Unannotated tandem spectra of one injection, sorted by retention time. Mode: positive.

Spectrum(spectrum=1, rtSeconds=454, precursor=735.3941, msms=[(140.082, 7), (173.144, 8), (175.135, 12), (211.120, 7), (218.872, 7), (233.167, 7), (291.214, 7), (294.250, 7), (338.116, 9), (341.742, 7), (346.707, 7), (353.148, 7), (371.908, 8), (378.253, 7), (435.295, 7), (478.129, 7), (498.909, 7), (501.296, 7), (545.401, 8), (615.447, 39), (616.449, 9), (617.446, 7), (634.455, 11), (635.458, 11), (681.412, 7), (697.701, 7), (731.568, 12), (735.393, 100)])

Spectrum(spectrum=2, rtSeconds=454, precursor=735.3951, msms=[(116.118, 6), (117.091, 16), (142.936, 5), (157.122, 6), (161.122, 5), (173.153, 8), (195.056, 7), (221.141, 10), (233.177, 6), (239.085, 7), (258.070, 5), (261.148, 6), (284.180, 8), (337.097, 8), (365.142, 4), (371.233, 5), (395.320, 5), (615.445, 23), (616.450, 6), (633.449, 5), (634.465, 8), (635.453, 7), (655.510, 9), (656.502, 7), (714.545, 4), (725.482, 5), (735.394, 100)])

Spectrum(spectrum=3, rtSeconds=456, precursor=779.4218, msms=[(135.082, 7), (159.100, 7), (166.099, 7), (168.091, 6), (202.150, 6), (214.156, 7), (313.157, 6), (314.947, 7), (340.181, 9), (345.205, 7), (383.020, 6), (410.266, 6), (435.307, 4), (631.749, 6), (659.468, 19), (660.464, 9), (677.487, 9), (678.479, 9), (679.486, 9), (680.499, 10), (711.109, 7), (775.550, 6), (779.421, 100)])

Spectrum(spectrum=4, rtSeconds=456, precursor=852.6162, msms=[(137.095, 5), (174.164, 5), (231.188, 5), (233.178, 5), (246.912, 6), (251.078, 7), (252.094, 5), (309.107, 5), (337.144, 5), (429.750, 5), (455.964, 6), (462.829, 5), (481.020, 6), (531.335, 5), (680.468, 5), (760.579, 11), (761.575, 4), (775.395, 5), (797.782, 6), (808.013, 8), (848.655, 7), (849.649, 4), (850.584, 6), (850.646, 3), (852.611, 100)])

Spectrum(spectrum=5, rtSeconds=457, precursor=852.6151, msms=[(159.137, 3), (173.149, 5), (174.156, 3), (200.139, 3), (230.146, 3), (231.200, 3), (295.898, 3), (309.285, 3), (312.296, 3), (349.273, 3), (425.318, 3), (479.251, 3), (486.354, 4), (498.238, 3), (501.822, 3), (540.980, 3), (543.390, 3), (622.449, 3), (659.467, 4), (738.500, 2), (760.567, 4), (808.991, 3), (848.665, 11), (849.660, 9), (850.058, 4), (852.611, 100)])

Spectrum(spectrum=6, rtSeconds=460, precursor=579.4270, msms=[(223.065, 10), (249.911, 9), (289.169, 9), (303.688, 10), (337.104, 8), (349.251, 7), (363.793, 10), (458.779, 8), (459.289, 7), (479.247, 7), (498.201, 6), (542.883, 10), (562.513, 8), (570.914, 28), (571.412, 23), (571.925, 10), (572.427, 10), (573.882, 9), (576.309, 12), (577.431, 8), (579.427, 100)])

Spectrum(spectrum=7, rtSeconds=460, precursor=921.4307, msms=[(166.027, 17), (211.941, 17), (229.918, 33), (238.952, 19), (245.934, 17), (247.936, 28), (250.911, 35), (319.937, 23), (321.929, 42), (339.936, 30), (341.936, 17), (359.947, 15), (411.937, 23), (433.938, 27), (451.954, 33), (453.944, 64), (454.939, 22), (525.955, 15), (543.959, 29), (545.959, 31), (565.963, 32), (566.949, 23), (657.972, 45), (677.972, 97), (678.982, 23), (789.990, 100), (791.000, 18), (921.433, 36)])

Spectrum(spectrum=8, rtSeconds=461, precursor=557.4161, msms=[(133.084, 13), (134.088, 8), (140.091, 8), (141.161, 10), (155.095, 8), (221.139, 8), (225.040, 8), (265.170, 7), (285.012, 7), (287.012, 10), (305.149, 10), (327.191, 7), (329.222, 8), (357.067, 7), (371.104, 20), (372.107, 14), (399.259, 9), (515.240, 9), (516.220, 7), (518.939, 7), (548.902, 18), (549.398, 26), (549.906, 7), (551.378, 14), (552.394, 8), (552.874, 8), (552.977, 8), (557.413, 100)])

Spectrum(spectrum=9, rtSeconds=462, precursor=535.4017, msms=[(107.969, 6), (124.077, 7), (133.085, 10), (177.109, 5), (225.050, 5), (239.104, 5), (309.194, 5), (404.832, 5), (408.316, 6), (414.761, 6), (420.139, 5), (429.659, 6), (519.890, 5), (526.887, 34), (527.045, 5), (527.384, 24), (527.896, 19), (528.388, 6), (529.374, 11), (529.865, 9), (529.943, 5), (532.078, 5), (535.400, 100)])

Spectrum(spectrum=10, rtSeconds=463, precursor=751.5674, msms=[(115.113, 12), (117.092, 15), (141.109, 10), (142.115, 11), (155.068, 9), (173.153, 43), (175.130, 9), (176.132, 10), (231.193, 7), (256.988, 9), (289.250, 9), (326.217, 9), (359.762, 8), (365.131, 10), (456.843, 9), (699.356, 10), (704.523, 8), (734.838, 10), (740.557, 10), (743.540, 7), (748.455, 9), (748.504, 9), (751.574, 100)])

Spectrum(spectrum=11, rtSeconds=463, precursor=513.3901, msms=[(113.136, 8), (133.086, 24), (170.198, 8), (177.114, 14), (202.973, 10), (230.152, 8), (232.125, 9), (269.288, 8), (313.312, 10), (363.782, 12), (384.242, 19), (384.751, 10), (392.755, 11), (393.244, 14), (397.236, 10), (407.806, 10), (482.868, 11), (502.847, 10), (504.681, 10), (504.873, 58), (505.377, 56), (505.878, 33), (507.352, 40), (507.858, 13), (508.359, 14), (510.383, 15), (511.313, 10), (513.389, 100)])

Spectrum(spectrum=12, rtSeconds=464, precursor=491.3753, msms=[(102.069, 7), (123.042, 7), (188.102, 9), (197.110, 7), (232.135, 7), (233.169, 10), (313.309, 12), (344.253, 8), (362.222, 12), (362.736, 10), (363.790, 8), (370.731, 14), (371.226, 8), (410.827, 8), (439.265, 12), (464.259, 8), (468.854, 9), (474.354, 8), (474.850, 9), (482.552, 8), (482.862, 100), (483.361, 63), (483.868, 22), (484.318, 8), (484.367, 13), (485.344, 46), (485.840, 35), (491.372, 61)])

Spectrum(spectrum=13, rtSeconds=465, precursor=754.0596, msms=[(133.088, 10), (157.122, 9), (173.153, 20), (175.135, 9), (231.199, 9), (249.129, 8), (291.216, 9), (298.740, 8), (311.292, 12), (327.976, 9), (365.134, 9), (366.129, 8), (425.331, 8), (464.344, 8), (485.347, 10), (622.221, 8), (673.531, 8), (690.018, 8), (712.701, 8), (714.634, 8), (743.087, 9), (743.552, 8), (744.057, 14), (746.056, 8), (749.280, 9), (751.058, 16), (751.572, 100), (752.072, 67)])

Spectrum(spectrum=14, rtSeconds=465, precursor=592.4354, msms=[(102.067, 8), (124.083, 12), (133.086, 13), (175.133, 9), (177.112, 22), (243.150, 7), (262.013, 8), (274.171, 7), (291.126, 9), (291.259, 9), (296.199, 7), (365.139, 6), (453.281, 7), (459.273, 7), (464.807, 11), (490.745, 7), (495.186, 8), (525.301, 6), (525.960, 7), (552.019, 7), (569.307, 9), (575.458, 7), (583.918, 21), (584.380, 7), (584.426, 14), (584.925, 10), (590.736, 9), (592.433, 100)])

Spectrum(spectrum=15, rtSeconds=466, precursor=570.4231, msms=[(102.069, 9), (124.078, 8), (133.084, 11), (144.075, 7), (184.045, 8), (229.212, 7), (279.228, 7), (282.240, 7), (322.308, 6), (338.091, 7), (367.454, 6), (385.230, 6), (426.312, 8), (437.239, 6), (457.328, 7), (471.665, 7), (505.351, 6), (511.345, 7), (551.445, 6), (561.906, 35), (562.413, 13), (562.923, 10), (563.411, 13), (564.384, 14), (564.883, 6), (568.205, 6), (568.442, 31), (570.420, 100)])

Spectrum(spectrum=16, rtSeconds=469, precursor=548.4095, msms=[(97.101, 8), (107.070, 7), (163.071, 7), (215.161, 7), (232.122, 10), (239.831, 7), (295.693, 10), (319.217, 10), (386.225, 10), (405.841, 8), (406.257, 10), (414.761, 12), (415.263, 8), (471.345, 8), (481.247, 8), (503.321, 8), (531.489, 8), (536.983, 9), (539.497, 10), (539.892, 40), (540.189, 8), (540.396, 18), (540.888, 15), (541.896, 10), (542.376, 16), (542.873, 13), (546.427, 8), (548.407, 100)])

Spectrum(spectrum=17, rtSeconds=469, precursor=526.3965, msms=[(97.101, 11), (102.069, 7), (133.088, 25), (146.096, 7), (177.109, 6), (281.245, 6), (288.935, 8), (296.185, 6), (314.094, 6), (337.090, 13), (383.351, 6), (384.739, 6), (392.747, 7), (393.756, 6), (482.089, 6), (517.739, 6), (517.882, 59), (518.383, 28), (518.880, 28), (520.359, 9), (520.860, 8), (521.355, 7), (523.255, 9), (523.851, 7), (524.352, 8), (524.412, 21), (524.457, 10), (526.395, 100)])

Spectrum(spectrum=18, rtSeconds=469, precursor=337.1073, msms=[(107.967, 4), (309.023, 3), (337.104, 100)])

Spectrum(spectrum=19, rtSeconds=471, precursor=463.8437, msms=[(115.110, 35), (117.092, 22), (157.122, 15), (173.152, 48), (175.131, 17), (185.132, 23), (214.152, 22), (231.195, 25), (232.194, 13), (243.176, 33), (269.720, 17), (272.196, 25), (272.696, 12), (291.214, 12), (298.739, 13), (347.285, 11), (374.804, 12), (383.310, 55), (384.319, 21), (445.308, 14), (452.851, 29), (453.351, 61), (453.850, 33), (454.345, 22), (455.326, 100), (455.828, 43), (456.333, 21), (463.840, 82)])

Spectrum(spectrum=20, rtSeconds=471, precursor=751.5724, msms=[(115.111, 8), (117.091, 6), (173.153, 10), (175.136, 3), (189.118, 3), (231.202, 3), (233.175, 5), (259.945, 3), (269.719, 3), (272.193, 4), (291.214, 4), (298.743, 3), (337.093, 4), (349.258, 4), (357.773, 5), (365.135, 6), (391.243, 5), (394.806, 3), (407.293, 4), (717.501, 5), (743.061, 5), (743.554, 5), (748.313, 4), (748.594, 5), (749.233, 3), (749.401, 5), (749.539, 100), (751.571, 51)])

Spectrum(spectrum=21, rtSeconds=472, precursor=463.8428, msms=[(115.112, 58), (173.153, 73), (185.133, 23), (186.122, 19), (210.119, 20), (214.155, 45), (231.195, 40), (233.176, 38), (243.172, 44), (261.145, 20), (272.197, 31), (281.204, 20), (301.720, 29), (330.233, 18), (340.702, 35), (383.313, 50), (387.277, 19), (452.846, 32), (453.354, 28), (453.851, 33), (454.311, 29), (455.327, 100), (455.825, 40), (456.329, 56), (461.354, 25), (462.297, 22)])

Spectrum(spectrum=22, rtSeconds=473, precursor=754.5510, msms=[(115.112, 12), (116.122, 8), (117.091, 6), (133.083, 7), (173.153, 34), (231.196, 16), (233.171, 15), (234.154, 7), (269.722, 7), (270.232, 9), (286.834, 6), (301.212, 7), (349.271, 7), (365.134, 12), (671.513, 6), (743.063, 11), (744.076, 8), (750.536, 9), (750.851, 7), (751.571, 84), (752.079, 100), (752.574, 43), (752.862, 7), (752.989, 7), (754.548, 79)])

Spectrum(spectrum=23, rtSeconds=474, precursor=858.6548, msms=[(110.107, 4), (112.899, 4), (117.090, 3), (133.084, 4), (168.106, 6), (221.136, 3), (258.159, 4), (275.275, 4), (277.275, 4), (338.104, 4), (339.322, 3), (392.751, 4), (497.076, 4), (517.332, 4), (604.803, 4), (633.875, 4), (729.572, 4), (730.720, 3), (749.707, 5), (754.331, 5), (822.563, 4), (841.635, 15), (842.617, 12), (844.628, 4), (858.650, 100)])

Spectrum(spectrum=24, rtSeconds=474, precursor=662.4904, msms=[(129.985, 9), (131.068, 8), (145.123, 22), (217.172, 14), (227.200, 8), (308.880, 8), (314.323, 8), (337.105, 7), (433.358, 9), (442.760, 8), (508.157, 8), (622.866, 8), (642.521, 11), (649.521, 5), (658.534, 9), (659.538, 18), (660.535, 6), (662.489, 100)])

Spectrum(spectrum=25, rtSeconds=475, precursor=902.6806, msms=[(115.108, 22), (117.060, 30), (117.089, 27), (159.137, 28), (173.153, 73), (231.193, 70), (233.180, 18), (249.202, 37), (250.213, 22), (269.869, 22), (289.241, 67), (290.236, 39), (291.219, 24), (293.226, 22), (307.208, 27), (347.281, 16), (366.160, 21), (380.286, 24), (425.302, 23), (464.370, 21), (466.339, 21), (851.570, 22), (855.148, 22), (887.674, 36), (888.664, 26), (895.845, 19), (898.588, 21), (902.672, 100)])

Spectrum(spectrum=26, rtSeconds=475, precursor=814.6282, msms=[(112.121, 8), (185.133, 10), (212.133, 8), (233.175, 8), (235.135, 8), (275.127, 8), (283.175, 10), (301.268, 12), (338.109, 8), (339.312, 9), (366.143, 9), (383.355, 8), (421.865, 8), (438.790, 10), (445.823, 10), (454.178, 8), (463.124, 9), (480.994, 8), (491.357, 8), (547.348, 8), (583.361, 12), (630.591, 8), (665.511, 14), (732.964, 8), (736.440, 9), (797.594, 39), (799.619, 7), (814.627, 100)])

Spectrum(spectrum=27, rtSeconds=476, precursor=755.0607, msms=[(115.109, 19), (117.050, 7), (117.089, 8), (173.156, 34), (217.181, 7), (231.190, 11), (233.174, 10), (247.178, 7), (269.719, 11), (270.225, 9), (298.739, 9), (311.219, 13), (327.767, 7), (357.285, 7), (369.179, 8), (406.322, 7), (483.819, 7), (667.168, 7), (675.472, 11), (743.078, 8), (750.165, 8), (751.574, 99), (752.071, 100), (752.298, 8), (752.577, 70), (753.070, 17), (755.053, 54)])

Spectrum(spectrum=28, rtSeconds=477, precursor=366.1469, msms=[(132.992, 73), (133.088, 81), (135.093, 100), (137.130, 77), (149.023, 73), (170.962, 73), (243.102, 65)])

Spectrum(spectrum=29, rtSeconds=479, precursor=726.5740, msms=[(93.067, 6), (133.087, 7), (177.111, 6), (221.130, 5), (265.171, 5), (288.925, 5), (309.202, 5), (321.926, 6), (339.325, 4), (348.786, 7), (366.140, 5), (383.351, 8), (427.366, 4), (645.698, 5), (666.537, 5), (709.540, 24), (709.678, 5), (710.544, 4), (710.566, 6), (711.538, 4), (711.571, 5), (726.571, 100)])

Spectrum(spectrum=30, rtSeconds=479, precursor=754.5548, msms=[(117.090, 10), (133.084, 5), (173.152, 15), (175.136, 4), (199.173, 4), (231.191, 4), (232.205, 4), (233.173, 15), (261.206, 6), (311.229, 5), (327.751, 4), (365.134, 5), (366.140, 8), (369.272, 5), (372.241, 5), (405.316, 4), (427.297, 5), (705.004, 4), (714.628, 4), (743.059, 13), (743.553, 9), (744.058, 7), (746.042, 5), (751.573, 100), (752.074, 81), (752.235, 4), (752.576, 62), (754.552, 68)])

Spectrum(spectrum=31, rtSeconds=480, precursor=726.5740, msms=[(133.086, 12), (177.107, 4), (182.086, 6), (200.860, 6), (226.948, 6), (294.208, 8), (322.922, 6), (330.982, 6), (337.105, 15), (365.201, 6), (371.202, 6), (427.379, 6), (459.278, 5), (481.770, 8), (518.821, 6), (592.254, 6), (647.599, 7), (682.502, 6), (683.365, 6), (709.542, 8), (710.542, 9), (726.570, 100)])

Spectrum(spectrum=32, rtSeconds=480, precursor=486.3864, msms=[(142.115, 8), (173.154, 9), (175.131, 6), (177.109, 7), (262.912, 6), (280.855, 7), (311.292, 6), (312.296, 6), (334.819, 7), (344.851, 9), (347.937, 6), (405.358, 10), (443.237, 6), (484.856, 7), (486.383, 100)])

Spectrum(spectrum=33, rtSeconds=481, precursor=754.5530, msms=[(115.111, 7), (116.088, 5), (117.092, 10), (157.121, 4), (173.155, 10), (173.184, 4), (175.134, 7), (197.113, 4), (214.153, 4), (215.167, 4), (233.173, 4), (269.719, 7), (289.231, 5), (290.226, 4), (291.208, 7), (294.235, 4), (349.258, 5), (471.224, 4), (503.350, 4), (601.436, 4), (706.483, 4), (743.571, 5), (750.088, 5), (751.038, 5), (751.569, 87), (752.074, 100), (752.575, 52), (754.552, 72)])

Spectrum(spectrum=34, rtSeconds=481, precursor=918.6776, msms=[(175.986, 18), (176.972, 15), (184.058, 13), (229.924, 20), (234.969, 14), (238.961, 14), (247.933, 31), (250.907, 26), (311.293, 100), (312.295, 42), (317.935, 13), (319.941, 13), (321.931, 65), (339.937, 26), (431.951, 18), (432.953, 18), (433.940, 41), (451.952, 18), (453.951, 24), (545.953, 26), (565.963, 70), (566.956, 22), (635.959, 14), (657.974, 25), (677.976, 92), (678.971, 19), (789.992, 56), (918.679, 93)])

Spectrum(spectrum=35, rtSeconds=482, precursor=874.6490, msms=[(160.989, 8), (173.155, 8), (210.012, 8), (231.197, 7), (283.264, 6), (311.294, 58), (312.299, 26), (313.296, 6), (327.190, 7), (378.914, 11), (383.869, 7), (397.338, 11), (807.696, 8), (833.599, 8), (857.631, 23), (858.634, 5), (866.505, 8), (872.056, 7), (872.215, 8), (874.646, 100)])

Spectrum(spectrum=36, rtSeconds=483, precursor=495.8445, msms=[(115.111, 20), (116.112, 5), (117.092, 12), (173.153, 16), (174.156, 8), (175.132, 7), (185.133, 9), (214.157, 18), (231.197, 16), (243.174, 24), (272.200, 6), (272.701, 9), (273.191, 6), (301.715, 8), (330.741, 5), (429.283, 10), (444.305, 5), (445.325, 5), (484.346, 39), (484.850, 41), (485.350, 14), (485.850, 7), (486.867, 5), (487.323, 7), (492.863, 48), (493.363, 55), (493.862, 37), (495.841, 100)])

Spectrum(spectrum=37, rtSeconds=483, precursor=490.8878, msms=[(115.111, 22), (117.091, 12), (173.154, 29), (175.134, 8), (185.136, 10), (214.152, 19), (231.196, 31), (232.197, 7), (233.174, 6), (241.197, 10), (243.178, 13), (251.181, 8), (269.717, 15), (270.218, 7), (272.194, 27), (289.239, 10), (298.743, 12), (301.217, 21), (330.240, 8), (347.276, 7), (405.320, 7), (481.871, 100), (482.373, 65), (482.872, 31), (484.350, 57), (484.849, 39), (485.351, 15), (490.889, 14)])

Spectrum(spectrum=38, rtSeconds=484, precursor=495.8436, msms=[(115.112, 21), (117.089, 15), (173.153, 36), (174.156, 13), (214.155, 33), (231.193, 17), (232.199, 11), (243.177, 47), (272.196, 17), (272.697, 16), (273.171, 8), (273.696, 8), (289.234, 9), (301.218, 14), (311.222, 9), (330.238, 10), (331.253, 8), (371.246, 11), (429.280, 12), (484.349, 70), (484.848, 53), (485.352, 29), (485.856, 14), (487.354, 10), (492.864, 100), (493.363, 73), (493.863, 20), (495.842, 84)])

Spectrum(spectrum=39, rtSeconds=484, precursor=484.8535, msms=[(115.112, 43), (117.090, 17), (141.116, 13), (159.146, 10), (173.153, 100), (174.156, 18), (175.132, 12), (185.130, 15), (214.155, 55), (215.156, 22), (231.194, 37), (233.172, 19), (235.194, 10), (241.200, 17), (243.175, 28), (244.170, 10), (250.203, 12), (269.718, 22), (273.199, 9), (289.235, 22), (347.273, 13), (349.258, 11), (369.258, 10), (371.241, 12), (446.314, 11), (481.869, 24), (482.368, 19), (484.856, 18)])

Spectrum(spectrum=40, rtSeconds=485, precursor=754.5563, msms=[(101.061, 4), (115.111, 7), (116.116, 3), (117.092, 6), (165.930, 4), (173.155, 14), (231.193, 6), (234.181, 4), (311.219, 3), (339.239, 4), (357.792, 3), (365.139, 6), (367.744, 4), (480.889, 4), (576.815, 3), (636.836, 4), (686.398, 4), (722.131, 3), (743.063, 7), (743.562, 4), (747.020, 4), (751.572, 84), (752.074, 100), (752.580, 41), (753.006, 3), (754.550, 52)])

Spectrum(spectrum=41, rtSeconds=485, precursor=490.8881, msms=[(115.113, 25), (117.091, 12), (173.153, 47), (175.133, 8), (214.154, 13), (231.196, 12), (233.175, 16), (243.176, 13), (269.721, 16), (270.221, 7), (272.196, 14), (272.700, 6), (289.240, 10), (298.741, 17), (301.218, 5), (330.235, 5), (347.280, 10), (359.261, 5), (405.316, 9), (427.301, 7), (481.874, 100), (482.372, 58), (482.876, 19), (483.371, 12), (484.353, 61), (484.852, 41), (485.349, 12), (490.884, 32)])

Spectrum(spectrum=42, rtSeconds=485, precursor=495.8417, msms=[(115.111, 26), (116.114, 11), (173.155, 33), (174.158, 9), (185.133, 13), (214.155, 42), (231.192, 15), (233.175, 13), (243.174, 38), (244.174, 10), (272.199, 27), (272.699, 15), (289.226, 10), (301.711, 18), (330.235, 12), (371.238, 10), (387.270, 10), (427.305, 10), (449.382, 16), (483.933, 9), (484.349, 58), (484.850, 59), (485.347, 12), (485.844, 10), (492.861, 100), (493.362, 75), (493.861, 45), (495.841, 85)])

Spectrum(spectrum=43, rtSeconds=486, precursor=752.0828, msms=[(115.111, 12), (116.084, 4), (173.153, 20), (174.156, 6), (175.133, 6), (175.952, 5), (177.146, 5), (192.948, 5), (231.194, 8), (233.173, 7), (249.211, 5), (250.241, 4), (269.724, 4), (313.207, 4), (365.136, 5), (370.257, 5), (371.242, 7), (640.903, 4), (675.501, 6), (741.017, 5), (742.398, 5), (743.052, 7), (743.563, 10), (744.414, 5), (744.567, 6), (750.024, 7), (750.519, 10), (752.073, 100)])

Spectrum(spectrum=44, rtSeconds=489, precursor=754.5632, msms=[(115.112, 40), (117.091, 20), (173.154, 81), (174.162, 13), (214.155, 19), (231.193, 34), (232.203, 13), (233.175, 22), (241.197, 21), (243.179, 21), (249.205, 15), (269.714, 52), (270.215, 20), (272.197, 29), (289.242, 19), (298.737, 21), (302.217, 21), (327.764, 20), (330.242, 32), (347.280, 16), (365.138, 23), (429.280, 18), (445.317, 23), (463.351, 29), (743.563, 14), (751.567, 63), (752.073, 100), (752.574, 57)])

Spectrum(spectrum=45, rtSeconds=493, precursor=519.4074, msms=[(115.073, 5), (117.088, 9), (173.153, 23), (231.195, 12), (233.173, 7), (243.175, 9), (252.192, 6), (261.212, 5), (261.705, 6), (269.723, 10), (270.217, 10), (272.191, 9), (289.236, 8), (290.221, 6), (290.736, 5), (298.741, 21), (301.219, 8), (302.224, 7), (327.765, 6), (388.773, 6), (405.313, 9), (415.331, 7), (510.891, 100), (511.394, 55), (511.898, 17), (513.372, 49), (513.874, 14), (519.404, 59)])

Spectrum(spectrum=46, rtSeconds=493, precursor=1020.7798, msms=[(99.081, 5), (115.111, 5), (117.092, 5), (173.149, 5), (231.199, 10), (247.190, 5), (289.240, 4), (528.914, 5), (539.409, 5), (543.086, 5), (749.426, 4), (786.484, 5), (927.625, 4), (928.588, 3), (943.647, 5), (958.534, 5), (1003.765, 3), (1004.751, 4), (1016.761, 5), (1020.772, 100)])

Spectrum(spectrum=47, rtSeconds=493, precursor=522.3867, msms=[(115.112, 17), (173.154, 26), (175.162, 13), (214.156, 32), (239.090, 11), (243.173, 21), (249.207, 15), (261.212, 13), (269.716, 35), (289.239, 17), (301.226, 11), (301.716, 11), (307.243, 14), (311.290, 14), (328.264, 14), (332.209, 12), (437.808, 12), (453.979, 11), (475.337, 15), (510.891, 58), (511.390, 45), (513.368, 72), (513.877, 30), (514.374, 17), (519.406, 33), (519.906, 39), (522.385, 100)])

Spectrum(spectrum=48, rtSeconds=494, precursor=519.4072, msms=[(115.112, 14), (117.093, 12), (159.140, 4), (173.152, 23), (214.154, 8), (231.194, 14), (233.175, 9), (241.196, 5), (243.177, 7), (251.181, 5), (269.718, 10), (270.220, 5), (270.712, 5), (272.198, 11), (289.231, 6), (291.215, 9), (298.738, 13), (299.240, 7), (301.219, 7), (327.756, 8), (429.280, 5), (510.891, 100), (511.394, 52), (511.895, 18), (512.398, 9), (513.367, 25), (513.869, 27), (519.405, 81)])

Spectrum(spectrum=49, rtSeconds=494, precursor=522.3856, msms=[(115.111, 38), (173.153, 47), (185.139, 11), (214.155, 10), (231.198, 18), (233.172, 14), (241.198, 15), (243.174, 20), (269.720, 23), (272.196, 14), (272.700, 10), (289.235, 11), (298.740, 12), (299.240, 13), (359.259, 10), (371.237, 14), (427.303, 10), (510.891, 76), (511.393, 52), (511.898, 21), (512.398, 21), (513.369, 90), (513.869, 51), (514.370, 16), (519.407, 44), (519.908, 55), (520.411, 27), (522.383, 100)])

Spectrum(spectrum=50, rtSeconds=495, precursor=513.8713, msms=[(115.111, 29), (117.090, 14), (118.095, 18), (173.153, 100), (175.130, 31), (185.132, 14), (193.139, 13), (214.154, 33), (231.195, 45), (232.195, 19), (233.175, 31), (241.201, 26), (243.178, 24), (244.158, 16), (251.192, 14), (269.717, 34), (270.221, 39), (272.198, 21), (289.234, 24), (291.211, 18), (298.739, 24), (299.240, 19), (301.218, 17), (464.830, 20), (510.891, 49), (511.392, 51), (511.891, 49), (513.874, 32)])

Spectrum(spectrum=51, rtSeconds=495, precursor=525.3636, msms=[(99.076, 7), (115.109, 9), (117.091, 11), (173.154, 19), (174.159, 9), (214.152, 31), (231.198, 9), (243.178, 19), (246.076, 8), (255.159, 9), (272.199, 13), (272.703, 11), (291.218, 9), (301.216, 11), (331.249, 8), (446.317, 9), (448.284, 8), (488.343, 8), (513.370, 26), (513.869, 59), (514.372, 53), (514.886, 11), (521.883, 41), (522.384, 89), (522.888, 100), (523.327, 7), (523.386, 24), (525.362, 63)])

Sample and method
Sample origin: Homo sapiens
Instrument: maXis
Study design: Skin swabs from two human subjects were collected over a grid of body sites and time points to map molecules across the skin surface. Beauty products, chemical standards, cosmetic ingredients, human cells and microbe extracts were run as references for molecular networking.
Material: skin swab
Data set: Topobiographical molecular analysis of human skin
